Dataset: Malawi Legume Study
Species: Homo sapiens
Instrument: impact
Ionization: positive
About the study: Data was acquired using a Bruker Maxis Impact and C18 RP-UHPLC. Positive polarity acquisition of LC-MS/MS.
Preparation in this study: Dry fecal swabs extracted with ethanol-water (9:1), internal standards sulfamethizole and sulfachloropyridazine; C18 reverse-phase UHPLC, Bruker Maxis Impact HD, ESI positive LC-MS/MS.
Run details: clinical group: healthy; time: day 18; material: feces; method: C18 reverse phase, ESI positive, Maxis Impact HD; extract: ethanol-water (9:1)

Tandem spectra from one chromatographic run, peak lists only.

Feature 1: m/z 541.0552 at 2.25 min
strong (>30%): 271.029 156.012
medium (5-30%): 522.186 497.284 485.349 472.829 434.341 425.214 423.658 407.067 405.930 366.915 363.010 341.215 330.138 327.998 319.007 294.968 294.082 293.014 290.923 272.036 271.001 268.980 210.973 203.103 187.975 92.045

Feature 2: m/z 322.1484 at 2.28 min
strong (>30%): 303.133 191.083
medium (5-30%): 304.138 298.905 281.122 279.025 277.014 256.993 223.060 197.109 192.091 191.037 181.101 150.076 149.073 142.035 132.045 120.048 114.055 99.061
weak (<5%): 303.063 301.082 293.039 285.941 233.126 221.223 185.043 163.032

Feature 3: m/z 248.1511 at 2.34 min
strong (>30%): 248.151 229.203 225.089
medium (5-30%): 244.049 226.089 224.929 223.072 218.137 215.091 214.153 213.098 212.184 212.025 211.065 206.976 205.007 203.107 197.065 195.021 191.108 178.074 177.973 166.021 162.988 155.118 131.004 113.070 108.089

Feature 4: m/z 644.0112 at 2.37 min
strong (>30%): 644.012
medium (5-30%): 620.033 582.985 575.589 546.591 540.450 533.104 516.472 515.746 504.326 495.291 483.415 477.869 473.956 472.412 458.171 455.079 441.081 428.759 404.055 390.323 376.952 348.998 314.930 285.155 261.078 250.981 217.048

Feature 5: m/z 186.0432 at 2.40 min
strong (>30%): 149.060 121.064
medium (5-30%): 186.044 181.946 181.121 181.019 180.024 175.012 169.025 163.938 163.912 163.113 157.004 152.040 151.006 145.104 145.064 142.030 139.034 133.033 130.025 129.088 122.921 121.023 117.949 107.044 84.961

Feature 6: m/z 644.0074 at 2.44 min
strong (>30%): 641.502 622.028 602.037 598.123 595.009 584.377 572.607 543.326 532.344 520.400 519.476 496.839 495.129 482.411 479.200 461.000 454.000 443.810 413.979 406.938 395.401 369.047 367.426 321.929 303.036 277.034 244.911 101.059

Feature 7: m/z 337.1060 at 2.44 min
strong (>30%): 337.101
medium (5-30%): 334.968 318.141 315.854 287.122 281.956 272.118 272.045 257.245 250.849 245.030 241.032 220.090 219.150 212.018 199.074 196.115 189.118 187.089 175.121 168.065 145.106 138.090 136.082 121.066 120.080 94.060 76.050

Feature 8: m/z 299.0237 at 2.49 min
strong (>30%): 299.027 184.006
medium (5-30%): 297.221 284.114 276.112 251.118 240.232 234.948 232.919 220.872 216.078 208.944 204.928 202.053 196.058 193.074 188.141 185.008 147.092 130.051 128.108 124.070 123.104 120.046 116.067 115.020 110.068 86.098

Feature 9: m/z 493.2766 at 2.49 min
strong (>30%): 493.279
medium (5-30%): 455.174 453.262 452.845 429.912 428.044 426.944 414.417 413.960 401.135 356.117 347.097 342.098 329.011 327.181 297.172 265.072 250.007 243.117 240.165 238.149 237.093 225.090 224.073 212.171 210.103 198.934 129.137

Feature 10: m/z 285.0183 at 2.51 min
strong (>30%): 285.019 156.010
medium (5-30%): 268.148 261.060 260.935 242.079 209.060 157.009 150.133 120.058 108.045 92.051
weak (<5%): 264.241 259.965 251.102 250.944 191.019 188.010 185.109 158.005 155.972 147.046 139.003 124.087 121.917 94.068 85.031 84.960

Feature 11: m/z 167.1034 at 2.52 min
strong (>30%): 162.009 143.995 84.962
medium (5-30%): 163.000 155.026 151.034 140.071 125.984 124.088 120.980 120.085 103.058 102.971

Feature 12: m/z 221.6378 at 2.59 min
strong (>30%): 206.115 107.049
medium (5-30%): 216.973 208.120 207.141 207.115 206.955 206.072 198.056 194.985 175.139 170.963 159.965 149.054 148.899 118.041 113.962 108.052 102.972 100.077 93.070

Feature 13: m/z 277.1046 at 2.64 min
strong (>30%): 202.105 139.039 133.065
medium (5-30%): 277.107 264.062 259.095 258.064 252.971 246.105 238.906 232.878 209.934 195.085 190.958 188.976 186.107 184.097 184.056 183.904 177.061 173.096 140.038 138.092 134.068 127.037 124.074 122.055 116.036

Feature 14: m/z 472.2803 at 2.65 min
strong (>30%): 472.284
medium (5-30%): 455.259 307.202 236.129 206.115 205.130 137.058
weak (<5%): 465.951 456.279 444.159 418.937 402.928 393.454 353.747 305.182 303.192 294.213 250.152 237.130 235.126 224.095 220.132 207.119 206.072 177.064 164.066 136.078 83.023

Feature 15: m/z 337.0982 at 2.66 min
strong (>30%): 337.103
medium (5-30%): 324.910 319.067 317.159 317.113 313.207 296.209 285.105 278.880 272.935 269.019 268.083 261.958 237.095 200.216 185.956 183.013 175.955 172.897 165.068 148.112 124.040 80.951
weak (<5%): 331.214 258.164 244.975

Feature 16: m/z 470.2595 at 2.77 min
strong (>30%): 340.163 339.169 336.072 260.160 243.129 211.120 206.115 177.056
medium (5-30%): 468.078 451.169 444.176 432.048 420.515 374.668 346.197 331.223 330.043 318.935 294.217 223.145 221.060 179.136 175.000 145.027 139.125 129.061 121.039 107.086

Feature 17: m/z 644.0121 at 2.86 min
strong (>30%): 644.010
medium (5-30%): 641.335 629.174 622.025 614.528 576.700 570.121 547.114 546.162 530.592 512.020 509.048 508.477 507.059 494.472 486.146 480.117 475.469 432.189 406.005 402.670 396.890 395.955 361.829 337.114 332.932 316.987 127.036

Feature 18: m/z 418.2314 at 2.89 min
strong (>30%): 418.230 294.151
medium (5-30%): 412.003 408.816 404.213 401.178 383.414 381.245 373.050 369.733 359.105 324.998 318.969 293.142 284.189 281.150 280.942 273.002 239.077 224.962 209.176 201.128 196.933 196.125 194.096 193.099 146.056 122.023

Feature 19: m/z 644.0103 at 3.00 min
strong (>30%): 644.009
medium (5-30%): 641.000 598.021 549.091 546.104 532.083 529.458 501.296 499.951 494.028 477.567 472.650 462.970 437.503 431.450 395.024 388.029 383.932 370.093 321.995 275.090 267.938 257.163 256.042 255.006 131.047 130.039 107.087

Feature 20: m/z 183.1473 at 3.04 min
strong (>30%): 183.151 156.137
medium (5-30%): 159.966 157.142 141.957 113.963
weak (<5%): 177.979 173.010 162.098 161.099 159.919 158.185 155.050 140.963 136.999 136.111 131.977 125.984 115.985 99.045 97.969 86.057 85.068 81.075 74.933

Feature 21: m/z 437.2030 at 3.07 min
strong (>30%): 437.198
medium (5-30%): 418.137 415.211 409.109 404.998 402.876 396.896 390.475 345.983 344.805 340.957 336.056 326.905 308.997 296.880 295.053 294.800 281.065 231.024 225.163 223.910 194.075 191.022 188.072 183.151 181.050 152.929 125.095

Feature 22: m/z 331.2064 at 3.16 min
strong (>30%): 331.204
medium (5-30%): 329.178 321.156 312.054 308.981 308.896 307.069 304.950 300.992 299.141 298.692 288.073 286.115 267.204 243.004 242.083 237.161 231.993 184.965 175.029 170.085 150.052 149.057 114.920 94.005 91.057 81.072

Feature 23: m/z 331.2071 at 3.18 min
strong (>30%): 331.208
medium (5-30%): 325.045 321.987 314.221 309.078 302.023 300.367 294.090 288.075 284.089 269.939 263.956 263.056 261.007 259.073 245.075 207.063 205.035 199.007 193.949 192.941 170.905 159.948 156.071 150.062 149.058 136.921 80.951

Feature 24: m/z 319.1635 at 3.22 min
strong (>30%): 319.168 301.154 273.153 194.079 166.085 148.074
medium (5-30%): 310.124 302.971 302.158 302.056 299.135 298.948 298.116 296.029 293.103 292.176 291.175 281.085 275.094 274.156 256.091 231.066 224.938 223.067 195.074 176.065 176.048 167.091

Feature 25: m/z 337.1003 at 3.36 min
strong (>30%): 335.147 331.211 330.706 321.655 314.298 314.017 313.199 292.949 291.232 280.145 262.147 256.826 254.996 250.938 250.005 249.098 248.075 248.021 240.015 229.115 217.076 208.992 186.002 144.945 144.072 136.855 117.069 100.046

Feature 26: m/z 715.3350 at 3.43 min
strong (>30%): 715.338 467.179
medium (5-30%): 713.337 654.062 646.939 641.067 592.109 580.081 569.974 562.159 559.212 501.725 480.106 468.186 467.114 452.779 440.867 440.304 357.193 357.069 311.921 305.116 281.005 243.141 177.055 143.102 129.052 87.103

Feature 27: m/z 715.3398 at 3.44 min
strong (>30%): 715.347 467.178
medium (5-30%): 713.385 713.135 638.430 635.279 628.894 622.032 608.481 548.666 548.190 540.692 526.715 475.653 469.206 468.183 444.522 443.888 441.126 337.215 304.119 302.166 302.091 300.086 206.089 197.019 195.091 180.073

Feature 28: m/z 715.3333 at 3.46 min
strong (>30%): 715.341 467.177
medium (5-30%): 663.471 657.976 657.292 617.433 604.342 602.612 591.253 530.576 526.626 518.226 497.930 468.179 465.164 441.000 440.484 433.953 408.159 392.193 381.831 335.160 302.094 298.043 281.084 268.862 254.078 243.092

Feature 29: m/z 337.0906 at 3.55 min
strong (>30%): 335.100 331.211 331.103 329.967 320.945 320.037 315.927 314.924 313.911 307.013 295.104 289.086 287.112 280.692 272.822 263.155 263.131 254.068 241.927 209.152 206.955 196.932 185.131 177.049 155.082 139.074 139.044 136.925

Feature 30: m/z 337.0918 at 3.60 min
strong (>30%): 335.135 331.214 326.139 324.147 315.136 310.167 307.086 295.009 292.950 236.923 233.135 221.112 198.941 186.907 125.084
medium (5-30%): 333.027 326.912 324.899 321.218 294.072 288.957 275.862 274.009 239.100 195.015 189.032 136.974 126.089
